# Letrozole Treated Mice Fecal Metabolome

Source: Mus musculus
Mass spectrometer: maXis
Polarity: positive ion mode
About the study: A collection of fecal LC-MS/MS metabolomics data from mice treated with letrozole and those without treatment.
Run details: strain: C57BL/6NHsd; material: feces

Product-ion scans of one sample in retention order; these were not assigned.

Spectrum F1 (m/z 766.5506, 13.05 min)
strong (>40%) at m/z 157.1178, 175.1288, 226.9480, 233.1742.
medium (10-40%) at m/z 101.0889, 115.0693, 117.0864, 133.0823, 159.1342, 177.1141, 185.1129, 191.1258, 247.8241, 291.2126, 325.2156, 347.2014, 383.2622, 388.2408, 389.2479, 405.2471, 425.3152, 430.9119, 447.2792, 498.8943, 521.3323, 547.3459, 598.4041, 622.4125.

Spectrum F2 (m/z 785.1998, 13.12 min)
strong (>40%) at m/z 117.0870, 157.1188, 175.1280, 233.1744, 244.1624, 439.2761, 447.2886, 467.3160, 505.3324, 583.3772, 679.4717, 782.5478, 783.5297.
medium (10-40%) at m/z 159.1336, 186.1228, 226.9513, 234.1788, 245.1626, 253.1602, 364.2441, 389.2442, 438.7860, 468.3021, 563.3703, 661.4635, 681.4349, 737.5037, 738.5106.

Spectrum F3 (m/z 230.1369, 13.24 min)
strong (>40%) at m/z 107.0557, 124.0835, 148.0821, 230.1374.
medium (10-40%) at m/z 83.0565, 108.0707, 125.0830, 131.0555, 145.0726, 147.0901, 149.0741, 172.0853, 189.1136.
weak (<10%) at m/z 90.0271, 96.0648, 104.0440, 105.0387, 106.0592, 119.0454, 132.0608, 146.0770, 150.0787, 159.0778, 163.0802, 171.0737, 201.1101, 214.1113, 227.0590.

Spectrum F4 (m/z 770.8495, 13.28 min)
strong (>40%) at m/z 226.9494, 362.9236.
medium (10-40%) at m/z 158.9618, 430.9183.
weak (<10%) at m/z 90.9728, 133.0775, 173.1134, 177.1198, 296.2092, 363.9189, 384.7718, 428.1491, 431.9269, 447.2967, 454.1515, 454.2789, 498.8939, 566.8925, 568.9658, 569.8613, 622.3694, 624.4100, 630.8954, 634.8943, 702.8574, 726.4533, 733.4995, 747.5137.

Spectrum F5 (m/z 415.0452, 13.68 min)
strong (>40%) at m/z 105.0297, 149.0563.
medium (10-40%) at m/z 81.0280, 150.0591, 200.9820, 212.9812, 215.0185, 230.9954, 233.0333, 238.9984, 250.9680, 265.0146.
weak (<10%) at m/z 108.9534, 110.9448, 118.0371, 131.9254, 163.0711, 173.9850, 194.9704, 195.9946, 196.9511, 210.0604, 248.8755, 265.7834, 265.8940, 332.2068, 346.0213, 370.8005.

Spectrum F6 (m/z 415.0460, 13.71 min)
strong (>40%) at m/z 105.0281, 149.0578.
medium (10-40%) at m/z 212.9841, 215.0196, 239.0010.
weak (<10%) at m/z 149.0972, 150.0598, 150.9969, 153.9939, 164.9633, 178.0070, 183.9863, 190.9597, 196.9624, 200.8961, 200.9820, 211.9774, 213.9814, 220.9837, 226.9953, 230.8843, 257.0176, 265.0120, 280.7598, 283.0235, 294.2985, 365.3412, 372.3825.
